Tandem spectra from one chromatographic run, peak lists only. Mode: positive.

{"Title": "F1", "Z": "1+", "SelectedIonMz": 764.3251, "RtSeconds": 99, "m_z": [764.3239, 701.3290, 700.3262, 571.2827, 475.2706, 474.2672, 348.0864, 284.0879], "intensity": [51, 23, 100, 6, 4, 28, 3, 3]}

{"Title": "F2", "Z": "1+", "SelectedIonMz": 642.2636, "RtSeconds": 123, "m_z": [642.2661, 624.2545, 524.1934, 496.1618, 468.1667, 442.1875, 414.1561, 400.1402, 383.1373, 315.0636], "intensity": [100, 9, 6, 22, 6, 8, 24, 6, 6, 5]}

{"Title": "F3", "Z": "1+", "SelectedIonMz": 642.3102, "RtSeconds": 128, "m_z": [642.3074, 625.2772, 624.2997, 542.2018, 524.1926, 496.1613, 454.1509, 442.1873, 414.1559, 343.0954], "intensity": [100, 5, 3, 2, 12, 5, 3, 13, 5, 3]}

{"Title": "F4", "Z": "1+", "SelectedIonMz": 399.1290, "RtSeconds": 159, "m_z": [253.0706, 235.0601, 211.0601, 200.0917, 194.0530, 193.0495, 165.0547, 137.0597, 135.0440, 129.0546], "intensity": [8, 3, 27, 4, 5, 100, 16, 7, 4, 20]}

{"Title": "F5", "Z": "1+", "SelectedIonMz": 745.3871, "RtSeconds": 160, "m_z": [745.3857, 708.4218, 583.3347, 529.3020, 438.2789, 437.2758, 320.1685, 319.1652, 202.1437, 201.1233], "intensity": [11, 8, 4, 10, 16, 100, 9, 94, 4, 53]}

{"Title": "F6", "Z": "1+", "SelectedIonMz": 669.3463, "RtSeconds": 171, "m_z": [441.1980, 413.2029, 343.1330, 342.1297, 324.1190, 229.1547, 227.1028, 213.0870, 185.0920, 102.0550], "intensity": [22, 12, 8, 100, 10, 42, 6, 17, 5, 8]}

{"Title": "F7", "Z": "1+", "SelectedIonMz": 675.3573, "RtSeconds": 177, "m_z": [659.2612, 490.1870, 433.2293, 401.2395, 244.1376, 243.1340, 229.1183, 202.1268, 201.1233, 165.1022], "intensity": [9, 6, 25, 7, 7, 96, 8, 5, 100, 5]}

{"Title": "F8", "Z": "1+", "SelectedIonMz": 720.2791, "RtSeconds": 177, "m_z": [720.2774, 674.2706, 590.2040, 573.1955, 572.1927, 544.1992, 490.1872, 473.1601, 201.1234, 116.0707], "intensity": [66, 10, 17, 19, 100, 18, 51, 13, 7, 9]}

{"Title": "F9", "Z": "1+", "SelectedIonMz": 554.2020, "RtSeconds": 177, "m_z": [554.2015, 467.1328, 347.1926, 329.1819, 327.2109, 326.2074, 309.0636, 260.1241, 229.1547, 208.0160], "intensity": [37, 42, 16, 14, 26, 97, 54, 60, 31, 100]}

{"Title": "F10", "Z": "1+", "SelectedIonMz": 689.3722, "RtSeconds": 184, "m_z": [490.1876, 447.2451, 443.2499, 401.2397, 247.1288, 244.1378, 243.1340, 201.1234, 165.1023, 144.1020], "intensity": [5, 25, 6, 7, 6, 6, 100, 92, 5, 4]}

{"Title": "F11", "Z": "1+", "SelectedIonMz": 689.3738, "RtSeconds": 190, "m_z": [447.2449, 443.2501, 401.2396, 313.1181, 257.1494, 247.1286, 244.1376, 243.1339, 201.1233, 165.1022], "intensity": [25, 6, 8, 10, 7, 6, 5, 100, 100, 5]}

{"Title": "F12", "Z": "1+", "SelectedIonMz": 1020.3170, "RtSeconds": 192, "m_z": [1020.3225, 922.3426, 904.3314, 853.2850, 614.2727, 579.1850, 571.2907, 502.2333, 362.1747, 316.1699], "intensity": [19, 78, 25, 33, 100, 37, 32, 21, 29, 18]}

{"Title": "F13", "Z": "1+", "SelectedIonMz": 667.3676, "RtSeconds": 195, "m_z": [519.2807, 437.2759, 401.2398, 349.2084, 320.1689, 319.1654, 202.1269, 201.1234, 183.1127, 165.1022], "intensity": [5, 3, 9, 30, 9, 65, 6, 100, 4, 3]}

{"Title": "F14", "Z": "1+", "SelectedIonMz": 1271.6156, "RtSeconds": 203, "m_z": [825.3989, 726.3307, 613.2469, 611.3043, 546.2922, 498.2195, 447.2236, 399.1510, 279.1339, 270.1084], "intensity": [77, 84, 68, 30, 24, 51, 26, 38, 100, 32]}

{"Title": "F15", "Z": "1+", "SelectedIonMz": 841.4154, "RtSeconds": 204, "m_z": [657.3455, 581.2823, 443.2503, 413.1666, 401.2395, 381.1657, 367.1497, 244.1379, 243.1340, 201.1234], "intensity": [5, 12, 10, 6, 8, 38, 19, 6, 100, 50]}

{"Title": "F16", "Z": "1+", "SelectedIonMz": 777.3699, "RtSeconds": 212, "m_z": [733.3173, 732.3144, 714.3036, 572.1931, 490.1876, 414.1562, 397.1535], "intensity": [24, 100, 7, 11, 9, 3, 6]}

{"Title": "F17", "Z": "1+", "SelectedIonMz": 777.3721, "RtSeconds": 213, "m_z": [733.3171, 732.3143, 714.3034, 572.1930, 490.1875, 397.1533], "intensity": [20, 100, 7, 11, 9, 5]}

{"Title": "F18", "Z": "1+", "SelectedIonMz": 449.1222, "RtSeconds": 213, "m_z": [449.1224, 419.1116, 320.0792, 306.0972, 288.0867, 243.1342, 209.0195, 208.0160, 201.1232], "intensity": [25, 16, 4, 6, 4, 4, 6, 100, 9]}

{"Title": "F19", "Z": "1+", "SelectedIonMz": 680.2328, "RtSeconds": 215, "m_z": [680.2322, 563.1546, 436.0988, 435.0954, 347.1927, 335.0511, 334.0477, 309.0637, 246.1449, 201.1232], "intensity": [17, 9, 10, 91, 12, 8, 100, 28, 43, 7]}

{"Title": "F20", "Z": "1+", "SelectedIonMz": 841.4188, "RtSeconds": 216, "m_z": [600.2960, 599.2924, 463.1709, 443.2506, 401.2391, 400.1793, 399.1763, 381.1656, 243.1340, 201.1233], "intensity": [6, 32, 7, 8, 8, 9, 75, 23, 100, 72]}

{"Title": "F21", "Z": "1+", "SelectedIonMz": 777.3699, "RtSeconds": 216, "m_z": [733.3176, 732.3143, 714.3030, 573.1971, 572.1932, 539.1539, 490.1871, 397.1537, 229.1546, 201.1233], "intensity": [26, 100, 7, 3, 12, 4, 12, 6, 5, 4]}

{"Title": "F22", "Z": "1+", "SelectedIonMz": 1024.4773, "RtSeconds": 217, "m_z": [1024.4766, 961.4808, 960.4785, 735.4231, 734.4196], "intensity": [40, 29, 100, 5, 27]}

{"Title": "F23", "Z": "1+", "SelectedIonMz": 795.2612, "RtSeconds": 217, "m_z": [726.1995, 669.2295, 601.1733, 600.1721, 474.1067, 449.1221, 448.0610, 348.0745, 253.1041, 159.0918], "intensity": [14, 60, 17, 100, 26, 41, 13, 18, 20, 15]}

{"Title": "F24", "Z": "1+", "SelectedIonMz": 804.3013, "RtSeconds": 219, "m_z": [804.2988, 573.1959, 572.1929, 568.1465, 544.1976, 490.1873, 486.1411, 473.1607, 468.1304, 148.0606], "intensity": [100, 16, 85, 7, 27, 42, 7, 21, 9, 6]}

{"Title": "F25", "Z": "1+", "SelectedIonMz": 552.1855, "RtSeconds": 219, "m_z": [552.1860, 484.1309, 483.1281, 465.1187, 453.1176, 451.1384, 382.0802, 364.0695, 336.0745, 224.0111], "intensity": [19, 15, 100, 12, 12, 9, 20, 27, 16, 25]}

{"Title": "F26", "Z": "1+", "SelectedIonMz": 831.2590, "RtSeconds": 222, "m_z": [831.2588, 714.1810, 587.1257, 586.1226, 503.0854, 501.2687, 486.0780, 485.0748, 460.0906, 246.1449], "intensity": [3, 6, 7, 46, 13, 4, 13, 100, 6, 11]}

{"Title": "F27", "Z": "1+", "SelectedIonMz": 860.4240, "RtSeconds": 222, "m_z": [487.2035, 469.1922, 459.2083, 375.1227, 374.1194, 356.1082, 245.0768, 243.1339, 217.0818, 215.1391], "intensity": [39, 6, 9, 7, 100, 8, 47, 32, 11, 8]}

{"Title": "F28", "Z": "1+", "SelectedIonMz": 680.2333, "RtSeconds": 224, "m_z": [680.2325, 563.1536, 436.0982, 435.0951, 407.1002, 389.0896, 352.0580, 335.0507, 334.0474, 246.1447], "intensity": [8, 7, 12, 100, 24, 11, 37, 7, 80, 15]}

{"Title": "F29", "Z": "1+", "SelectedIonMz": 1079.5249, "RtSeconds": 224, "m_z": [734.3000, 618.2039, 617.2209, 606.2411, 507.1715, 392.1455, 373.1355, 356.1086, 245.0767, 120.0808], "intensity": [43, 100, 54, 43, 50, 44, 50, 42, 48, 47]}

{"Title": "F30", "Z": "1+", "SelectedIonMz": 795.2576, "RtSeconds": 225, "m_z": [795.2538, 669.2297, 601.1747, 600.1718, 575.1544, 570.1625, 474.1064, 449.1226, 253.1042, 152.0567], "intensity": [30, 42, 16, 100, 18, 19, 31, 37, 31, 16]}

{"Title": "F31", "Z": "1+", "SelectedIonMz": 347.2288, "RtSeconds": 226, "m_z": [347.2286, 303.1703, 260.1243, 229.1184, 201.1233, 185.1284, 168.1020, 165.1022, 147.1127, 100.0393], "intensity": [5, 100, 6, 4, 50, 51, 4, 3, 7, 4]}

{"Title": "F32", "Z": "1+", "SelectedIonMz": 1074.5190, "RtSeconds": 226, "m_z": [701.2988, 602.2304, 588.2149, 489.1463, 374.1194, 360.1037, 330.1296, 259.0924, 245.0768, 243.1340], "intensity": [47, 68, 60, 100, 72, 32, 29, 36, 37, 55]}

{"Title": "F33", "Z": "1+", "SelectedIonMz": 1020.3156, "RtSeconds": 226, "m_z": [1020.3159, 922.3398, 894.2864, 853.2833, 796.3101, 727.2520, 517.1730, 488.2542, 419.1961, 334.0474], "intensity": [32, 75, 45, 28, 100, 55, 36, 42, 53, 35]}

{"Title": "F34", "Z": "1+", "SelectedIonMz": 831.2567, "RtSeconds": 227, "m_z": [831.2556, 714.1810, 587.1238, 586.1223, 503.0848, 486.0778, 485.0744, 460.0889, 246.1447, 211.1438], "intensity": [4, 5, 7, 48, 17, 15, 100, 5, 11, 3]}

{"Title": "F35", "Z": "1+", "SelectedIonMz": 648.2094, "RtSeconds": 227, "m_z": [648.2072, 580.1516, 579.1486, 561.1376, 522.1756, 499.1057, 478.1010, 460.0906, 453.1173, 432.0959], "intensity": [23, 17, 100, 19, 19, 13, 17, 24, 79, 18]}

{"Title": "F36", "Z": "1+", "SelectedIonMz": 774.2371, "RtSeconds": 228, "m_z": [774.2380, 705.1807, 648.2070, 586.1221, 580.1522, 579.1490, 561.1385, 547.1585, 478.1015, 460.0905], "intensity": [11, 26, 35, 8, 15, 100, 11, 11, 10, 13]}

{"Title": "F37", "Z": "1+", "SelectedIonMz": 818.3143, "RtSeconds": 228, "m_z": [818.3145, 582.1621, 573.1959, 572.1931, 544.1979, 500.1561, 491.1920, 490.1875, 482.1461, 473.1609], "intensity": [100, 13, 18, 94, 28, 10, 6, 44, 11, 21]}

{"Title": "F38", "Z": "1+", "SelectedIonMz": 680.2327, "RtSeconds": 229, "m_z": [680.2324, 563.1537, 436.0983, 435.0951, 407.1002, 389.0896, 352.0580, 335.0507, 334.0474, 246.1447], "intensity": [9, 8, 11, 100, 25, 12, 34, 6, 84, 16]}

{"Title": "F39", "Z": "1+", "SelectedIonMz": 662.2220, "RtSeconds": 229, "m_z": [594.1675, 593.1646, 563.1539, 561.1747, 474.1062, 468.1360, 467.1329, 449.1222, 446.1111, 366.0851], "intensity": [12, 65, 18, 12, 25, 13, 100, 12, 11, 16]}

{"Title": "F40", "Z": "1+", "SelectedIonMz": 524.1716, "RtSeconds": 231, "m_z": [456.1176, 455.1144, 454.1205, 437.1036, 354.0664, 336.0558, 319.1654, 308.0609, 210.0130, 201.1234], "intensity": [13, 100, 31, 14, 23, 21, 17, 15, 13, 16]}

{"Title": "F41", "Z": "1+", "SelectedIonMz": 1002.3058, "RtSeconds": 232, "m_z": [904.3306, 876.2759, 807.2183, 779.3025, 778.2993, 710.2452, 709.2418, 679.2311, 362.1745, 316.1689], "intensity": [29, 28, 15, 22, 100, 14, 87, 13, 17, 29]}

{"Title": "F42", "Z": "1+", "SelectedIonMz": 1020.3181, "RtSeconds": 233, "m_z": [1020.3178, 922.3411, 853.2834, 796.3099, 579.1851, 488.2538, 435.0954, 419.1958, 352.0583, 334.0476], "intensity": [37, 84, 33, 44, 24, 55, 100, 53, 31, 72]}

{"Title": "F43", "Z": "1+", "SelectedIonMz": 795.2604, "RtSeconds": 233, "m_z": [795.2599, 726.2031, 669.2294, 601.1746, 600.1719, 575.1539, 474.1063, 449.1222, 348.0746, 253.1043], "intensity": [15, 16, 46, 16, 100, 14, 23, 40, 13, 19]}

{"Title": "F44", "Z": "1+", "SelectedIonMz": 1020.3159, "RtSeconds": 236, "m_z": [1020.3179, 922.3411, 853.2831, 796.3096, 586.2307, 488.2539, 435.0953, 419.1958, 352.0582, 334.0475], "intensity": [36, 81, 33, 39, 25, 49, 100, 53, 30, 62]}

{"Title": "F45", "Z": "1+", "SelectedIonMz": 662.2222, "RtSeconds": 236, "m_z": [662.2224, 594.1677, 593.1647, 563.1541, 474.1063, 468.1360, 467.1330, 449.1222, 446.1112, 366.0851], "intensity": [22, 13, 69, 15, 28, 13, 100, 12, 11, 16]}

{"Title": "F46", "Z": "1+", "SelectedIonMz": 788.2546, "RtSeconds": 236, "m_z": [788.2541, 719.1981, 662.2224, 594.1681, 593.1648, 575.1539, 563.1541, 536.1905, 474.1064, 467.1330], "intensity": [27, 21, 45, 19, 100, 16, 11, 11, 21, 63]}

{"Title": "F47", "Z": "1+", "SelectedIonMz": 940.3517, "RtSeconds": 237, "m_z": [940.3522, 810.2893, 506.2643, 436.0986, 435.0955, 407.1006, 376.2014, 352.0583, 334.0476, 307.1435], "intensity": [36, 13, 41, 10, 100, 21, 14, 28, 60, 24]}

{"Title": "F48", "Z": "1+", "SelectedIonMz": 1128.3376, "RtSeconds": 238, "m_z": [1030.3630, 1002.3080, 904.3308, 876.2753, 835.2732, 778.2994, 709.2417, 561.1751, 362.1744, 316.1691], "intensity": [36, 39, 100, 21, 79, 59, 94, 22, 23, 27]}

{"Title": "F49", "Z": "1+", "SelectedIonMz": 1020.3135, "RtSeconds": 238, "m_z": [1020.3172, 922.3393, 853.2819, 835.2592, 796.3071, 609.1241, 488.2541, 435.0952, 419.1958, 334.0475], "intensity": [42, 97, 33, 34, 47, 65, 52, 100, 56, 72]}

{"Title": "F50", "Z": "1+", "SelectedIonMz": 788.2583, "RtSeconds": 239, "m_z": [788.2578, 662.2225, 594.1677, 593.1648, 591.1487, 575.1539, 536.1906, 474.1061, 467.1330, 449.1221], "intensity": [20, 36, 15, 100, 15, 16, 28, 19, 88, 19]}

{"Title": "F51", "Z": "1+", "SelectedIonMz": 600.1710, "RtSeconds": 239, "m_z": [600.1718, 570.1612, 450.1252, 449.1223, 419.1115, 348.0746, 320.0796, 253.1043, 208.0160, 152.0567], "intensity": [67, 19, 14, 100, 18, 27, 30, 31, 87, 24]}

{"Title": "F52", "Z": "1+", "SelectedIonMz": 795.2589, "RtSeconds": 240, "m_z": [795.2584, 726.2036, 669.2297, 601.1755, 600.1722, 474.1065, 449.1224, 348.0746, 253.1045, 208.0160], "intensity": [15, 15, 49, 18, 100, 23, 41, 16, 20, 11]}

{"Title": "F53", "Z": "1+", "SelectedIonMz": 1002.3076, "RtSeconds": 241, "m_z": [1002.3076, 904.3307, 876.2759, 807.2186, 779.3022, 778.2993, 710.2446, 709.2418, 362.1743, 316.1689], "intensity": [25, 61, 28, 20, 16, 79, 19, 100, 20, 31]}

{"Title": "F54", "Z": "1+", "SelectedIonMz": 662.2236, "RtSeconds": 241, "m_z": [662.2228, 594.1679, 593.1647, 563.1542, 474.1065, 468.1360, 467.1330, 449.1222, 366.0854, 334.0476], "intensity": [18, 12, 67, 15, 24, 13, 100, 14, 12, 12]}

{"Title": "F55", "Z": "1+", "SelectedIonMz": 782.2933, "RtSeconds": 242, "m_z": [782.2944, 695.2262, 652.2315, 584.1768, 583.1736, 334.0589, 250.1220, 204.1165, 201.1235, 187.0898], "intensity": [41, 15, 24, 19, 100, 19, 17, 12, 11, 13]}

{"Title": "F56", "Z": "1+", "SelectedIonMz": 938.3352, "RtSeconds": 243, "m_z": [938.3370, 812.3050, 808.2734, 694.1943, 682.2424, 613.1847, 607.1262, 568.1629, 481.0946, 474.1063], "intensity": [30, 24, 16, 18, 16, 17, 100, 18, 40, 21]}

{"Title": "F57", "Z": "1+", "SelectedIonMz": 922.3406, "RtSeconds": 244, "m_z": [922.3414, 796.3099, 792.2785, 709.2415, 666.2471, 598.1923, 597.1894, 567.1788, 474.1063, 348.0745], "intensity": [30, 18, 16, 14, 15, 12, 100, 10, 11, 10]}

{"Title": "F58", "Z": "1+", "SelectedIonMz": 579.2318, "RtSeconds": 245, "m_z": [579.2332, 511.1780, 510.1749, 492.1645, 462.1538, 449.1222, 421.1273, 348.0746, 320.0796, 208.0160], "intensity": [15, 15, 100, 38, 18, 79, 28, 34, 20, 32]}

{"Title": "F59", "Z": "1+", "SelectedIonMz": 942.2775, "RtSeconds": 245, "m_z": [873.2231, 662.2209, 661.2147, 593.1639, 592.1567, 536.1907, 479.1328, 467.1326, 466.1252, 263.0582], "intensity": [26, 36, 90, 38, 59, 49, 26, 93, 100, 27]}

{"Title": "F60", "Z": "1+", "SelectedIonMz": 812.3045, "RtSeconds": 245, "m_z": [812.3048, 682.2419, 613.1842, 595.1735, 568.1627, 550.1519, 481.0944, 435.1426, 348.0745, 293.1164], "intensity": [30, 20, 23, 14, 35, 29, 100, 13, 26, 15]}

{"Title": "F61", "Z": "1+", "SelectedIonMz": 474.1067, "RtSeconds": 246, "m_z": [474.1065, 447.1147, 446.1113, 389.0899, 348.0746, 334.0478, 332.0797, 320.0796, 263.0581, 207.0320], "intensity": [11, 13, 100, 19, 19, 8, 7, 22, 8, 11]}

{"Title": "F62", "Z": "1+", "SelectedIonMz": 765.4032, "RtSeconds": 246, "m_z": [447.2450, 401.2396, 320.1687, 319.1653, 283.1288, 247.1289, 202.1269, 201.1233, 183.1128, 165.1023], "intensity": [19, 9, 6, 58, 3, 5, 4, 100, 4, 4]}

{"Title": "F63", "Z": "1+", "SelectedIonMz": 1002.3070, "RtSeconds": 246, "m_z": [1002.3076, 904.3315, 876.2776, 835.2750, 779.3023, 778.2997, 709.2419, 561.1755, 362.1744, 316.1691], "intensity": [28, 52, 25, 38, 22, 78, 100, 22, 27, 30]}

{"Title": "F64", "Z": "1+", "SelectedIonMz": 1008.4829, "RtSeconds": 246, "m_z": [1008.4816, 861.4128, 843.4045, 735.4230, 734.4199, 730.3182, 662.2209, 601.2764, 445.1755, 332.0911], "intensity": [100, 5, 3, 6, 31, 4, 3, 3, 5, 7]}

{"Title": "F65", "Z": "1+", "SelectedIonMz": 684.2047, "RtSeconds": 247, "m_z": [684.2040, 616.1495, 615.1465, 597.1359, 583.1570, 565.1459, 515.1016, 514.0987, 496.0884, 489.1149], "intensity": [62, 13, 85, 23, 18, 27, 13, 100, 37, 18]}

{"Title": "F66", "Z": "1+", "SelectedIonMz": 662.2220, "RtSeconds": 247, "m_z": [662.2222, 594.1677, 593.1646, 536.1904, 474.1062, 468.1360, 467.1330, 449.1222, 446.1112, 366.0850], "intensity": [16, 14, 65, 30, 16, 15, 100, 14, 13, 12]}

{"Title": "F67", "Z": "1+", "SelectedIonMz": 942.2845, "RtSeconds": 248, "m_z": [873.2225, 662.2205, 661.2149, 593.1639, 592.1570, 536.1906, 479.1334, 467.1327, 466.1253, 263.0580], "intensity": [28, 28, 100, 32, 62, 49, 24, 93, 91, 29]}

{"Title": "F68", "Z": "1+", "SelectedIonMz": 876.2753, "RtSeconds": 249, "m_z": [876.2763, 779.3023, 778.2994, 760.2888, 710.2448, 709.2419, 666.2472, 414.1458, 362.1743, 316.1689], "intensity": [33, 25, 100, 15, 17, 88, 16, 12, 18, 29]}

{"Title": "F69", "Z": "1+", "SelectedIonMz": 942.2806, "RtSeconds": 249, "m_z": [873.2230, 662.2199, 661.2145, 593.1630, 592.1564, 536.1906, 479.1335, 467.1325, 466.1251, 263.0582], "intensity": [21, 31, 100, 30, 54, 56, 18, 85, 85, 26]}

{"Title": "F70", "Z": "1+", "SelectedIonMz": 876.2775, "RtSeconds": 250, "m_z": [876.2766, 779.3024, 778.2994, 710.2447, 709.2419, 666.2473, 469.1301, 467.1329, 362.1744, 316.1690], "intensity": [33, 25, 100, 17, 87, 17, 25, 23, 20, 31]}

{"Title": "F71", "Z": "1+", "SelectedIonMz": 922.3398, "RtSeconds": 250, "m_z": [922.3415, 796.3099, 792.2787, 723.2210, 709.2418, 666.2471, 598.1923, 597.1893, 474.1065, 348.0746], "intensity": [36, 49, 18, 33, 13, 26, 14, 100, 14, 12]}

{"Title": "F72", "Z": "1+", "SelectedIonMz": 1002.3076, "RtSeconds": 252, "m_z": [1002.3076, 905.3336, 904.3306, 876.2758, 835.2731, 778.2991, 709.2417, 561.1747, 362.1743, 316.1688], "intensity": [27, 23, 75, 26, 60, 70, 100, 29, 20, 24]}

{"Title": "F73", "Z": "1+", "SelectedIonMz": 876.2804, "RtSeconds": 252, "m_z": [876.2776, 778.2995, 709.2419, 538.1881, 536.1904, 470.1333, 469.1302, 468.1364, 467.1329, 316.1689], "intensity": [27, 88, 74, 47, 39, 31, 100, 43, 88, 27]}

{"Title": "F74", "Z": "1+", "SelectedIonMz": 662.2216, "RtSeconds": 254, "m_z": [662.2221, 593.1644, 575.1537, 536.1902, 474.1061, 467.1328, 449.1221, 446.1111, 435.1427, 366.0850], "intensity": [23, 65, 15, 33, 17, 100, 18, 14, 13, 12]}

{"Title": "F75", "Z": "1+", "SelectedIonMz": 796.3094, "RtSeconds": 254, "m_z": [796.3099, 709.2417, 666.2471, 598.1920, 597.1893, 567.1786, 435.1428, 366.0850, 348.0745, 320.0795], "intensity": [35, 17, 25, 13, 100, 17, 15, 17, 31, 10]}

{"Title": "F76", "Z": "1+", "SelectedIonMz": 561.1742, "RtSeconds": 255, "m_z": [561.1745, 492.1166, 436.1458, 435.1423, 434.1112, 378.0849, 366.0850, 334.0474, 320.0794, 308.0794], "intensity": [20, 48, 9, 67, 65, 9, 85, 9, 14, 100]}

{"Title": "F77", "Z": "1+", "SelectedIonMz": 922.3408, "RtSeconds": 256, "m_z": [922.3413, 796.3099, 792.2787, 723.2209, 709.2418, 666.2471, 598.1922, 597.1893, 474.1064, 348.0744], "intensity": [39, 39, 20, 37, 14, 23, 13, 100, 14, 11]}

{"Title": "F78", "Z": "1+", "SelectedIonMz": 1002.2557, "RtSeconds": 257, "m_z": [709.2422, 539.1915, 538.1881, 537.1934, 536.1905, 470.1332, 469.1303, 468.1360, 467.1330, 350.0714], "intensity": [18, 22, 51, 21, 19, 38, 100, 37, 39, 11]}

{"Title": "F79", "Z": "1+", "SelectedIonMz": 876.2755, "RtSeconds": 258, "m_z": [876.2759, 807.2181, 779.3022, 778.2993, 710.2444, 709.2418, 679.2313, 666.2469, 362.1742, 316.1688], "intensity": [28, 11, 24, 94, 21, 100, 12, 15, 21, 32]}

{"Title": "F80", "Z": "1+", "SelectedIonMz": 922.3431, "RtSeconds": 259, "m_z": [922.3415, 796.3100, 792.2794, 723.2212, 709.2421, 666.2471, 598.1921, 597.1894, 474.1065, 348.0746], "intensity": [47, 42, 21, 39, 17, 25, 14, 100, 16, 11]}

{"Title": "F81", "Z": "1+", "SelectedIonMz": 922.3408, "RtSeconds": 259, "m_z": [922.3421, 796.3102, 792.2786, 723.2213, 709.2421, 666.2477, 598.1922, 597.1895, 474.1066, 348.0746], "intensity": [45, 36, 21, 36, 12, 20, 14, 100, 18, 13]}

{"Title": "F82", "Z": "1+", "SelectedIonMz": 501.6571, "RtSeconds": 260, "m_z": [452.6693, 418.1403, 390.6527, 390.1549, 389.6534, 362.1744, 356.1234, 355.1245, 340.1191, 316.1690], "intensity": [17, 26, 28, 41, 100, 15, 12, 52, 10, 15]}

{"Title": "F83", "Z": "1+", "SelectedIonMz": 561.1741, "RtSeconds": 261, "m_z": [561.1747, 492.1169, 436.1459, 435.1425, 434.1114, 378.0850, 367.0884, 366.0852, 320.0796, 308.0796], "intensity": [18, 54, 9, 69, 68, 9, 8, 84, 14, 100]}

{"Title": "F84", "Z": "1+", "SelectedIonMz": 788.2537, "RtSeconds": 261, "m_z": [788.2543, 719.1960, 600.1384, 548.1907, 536.1906, 479.1328, 468.1360, 467.1330, 449.1224, 366.0853], "intensity": [12, 20, 11, 42, 40, 21, 14, 100, 20, 11]}

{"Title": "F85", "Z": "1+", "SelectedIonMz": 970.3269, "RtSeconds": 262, "m_z": [537.1935, 536.1906, 506.1802, 468.1362, 467.1330, 449.1223, 435.1429, 366.0850, 348.0746, 308.0797], "intensity": [10, 78, 5, 9, 100, 13, 21, 9, 8, 5]}

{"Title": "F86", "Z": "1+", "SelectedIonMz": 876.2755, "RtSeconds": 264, "m_z": [876.2762, 779.3026, 778.2995, 710.2448, 709.2420, 679.2314, 666.2473, 414.1458, 362.1744, 316.1689], "intensity": [28, 24, 95, 18, 100, 12, 16, 12, 22, 34]}

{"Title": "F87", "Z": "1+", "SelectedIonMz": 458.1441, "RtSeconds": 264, "m_z": [458.1442, 345.1161, 344.1128, 333.1160, 332.1127, 218.0811, 206.0811], "intensity": [9, 4, 34, 12, 100, 6, 30]}

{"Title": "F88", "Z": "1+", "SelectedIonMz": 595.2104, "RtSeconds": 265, "m_z": [595.2092, 526.1520, 509.1244, 481.0946, 435.1429, 366.0853, 348.0745, 320.0795, 308.0796, 208.0160], "intensity": [24, 84, 23, 100, 44, 49, 39, 20, 24, 15]}

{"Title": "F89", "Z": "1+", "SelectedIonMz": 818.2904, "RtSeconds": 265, "m_z": [818.2924, 750.2372, 749.2344, 719.2236, 688.2308, 619.1693, 403.1705, 402.1669, 357.1457, 356.1614], "intensity": [75, 21, 100, 30, 9, 9, 10, 77, 19, 97]}

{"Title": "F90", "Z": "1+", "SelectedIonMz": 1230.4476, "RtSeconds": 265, "m_z": [797.3127, 796.3101, 778.2993, 727.2534, 709.2410, 666.2476, 598.1927, 597.1894, 435.1430, 348.0744], "intensity": [14, 100, 7, 7, 9, 28, 6, 53, 10, 7]}

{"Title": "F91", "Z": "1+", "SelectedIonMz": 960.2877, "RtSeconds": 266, "m_z": [715.1534, 679.2252, 632.1161, 614.1061, 435.0948, 434.0875, 333.0397, 308.0557, 246.1447, 208.0158], "intensity": [57, 58, 24, 100, 34, 80, 17, 39, 41, 21]}

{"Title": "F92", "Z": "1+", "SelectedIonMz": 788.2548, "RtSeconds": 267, "m_z": [788.2554, 719.1961, 548.1911, 536.1906, 479.1327, 468.1364, 467.1329, 449.1229, 366.0851, 348.0755], "intensity": [10, 21, 16, 44, 12, 10, 100, 17, 13, 10]}

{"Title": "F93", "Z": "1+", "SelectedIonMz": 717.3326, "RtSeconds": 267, "m_z": [463.1714, 399.1764, 381.1657, 320.1686, 319.1653, 255.1341, 220.1331, 202.1268, 201.1234, 165.1021], "intensity": [6, 28, 36, 6, 58, 5, 5, 6, 100, 4]}

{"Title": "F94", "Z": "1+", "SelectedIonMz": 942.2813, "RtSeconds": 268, "m_z": [873.2223, 662.2205, 661.2146, 593.1634, 592.1565, 536.1905, 479.1335, 467.1328, 466.1251, 435.1431], "intensity": [18, 23, 59, 23, 26, 71, 18, 100, 62, 17]}

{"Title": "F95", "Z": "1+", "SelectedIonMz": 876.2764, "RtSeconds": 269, "m_z": [876.2767, 779.3019, 778.2993, 710.2448, 709.2418, 679.2309, 666.2468, 362.1744, 348.0746, 316.1689], "intensity": [24, 21, 81, 21, 100, 12, 15, 21, 10, 34]}

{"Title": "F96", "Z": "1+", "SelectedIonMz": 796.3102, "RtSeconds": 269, "m_z": [796.3095, 709.2414, 666.2468, 598.1920, 597.1891, 567.1785, 435.1427, 366.0849, 348.0744, 320.0794], "intensity": [40, 16, 22, 13, 100, 11, 13, 14, 28, 9]}

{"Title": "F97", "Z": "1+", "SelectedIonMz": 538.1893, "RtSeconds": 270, "m_z": [538.1880, 470.1333, 469.1302, 468.1361, 451.1195, 437.1409, 368.0821, 350.0714, 322.0763, 210.0130], "intensity": [11, 12, 100, 32, 14, 9, 26, 21, 14, 15]}

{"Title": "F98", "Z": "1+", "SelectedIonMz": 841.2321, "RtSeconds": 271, "m_z": [561.1729, 560.1669, 491.1082, 447.1435, 435.1430, 366.0851, 365.0776, 308.0799, 307.0718, 263.0575], "intensity": [18, 68, 24, 24, 100, 47, 66, 49, 19, 14]}

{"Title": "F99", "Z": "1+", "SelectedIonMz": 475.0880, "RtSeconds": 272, "m_z": [475.0879, 457.0770, 375.0434, 374.0402, 357.0330, 356.0296, 349.0562, 332.1125, 331.0458], "intensity": [47, 7, 5, 47, 10, 100, 17, 5, 6]}

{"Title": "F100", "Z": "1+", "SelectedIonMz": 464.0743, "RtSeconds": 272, "m_z": [464.0746, 447.0674, 446.0641, 428.0535, 350.0425, 338.0427, 321.0357, 320.0320, 224.0109, 212.0115], "intensity": [40, 12, 100, 7, 4, 22, 3, 28, 6, 3]}

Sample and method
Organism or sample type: Streptomyces sp.
Mass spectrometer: Q Exactive
Extract: methanol
Method: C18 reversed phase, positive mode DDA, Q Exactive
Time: 14 days
Medium: ISP-2 agar
Material: culture extract
Study: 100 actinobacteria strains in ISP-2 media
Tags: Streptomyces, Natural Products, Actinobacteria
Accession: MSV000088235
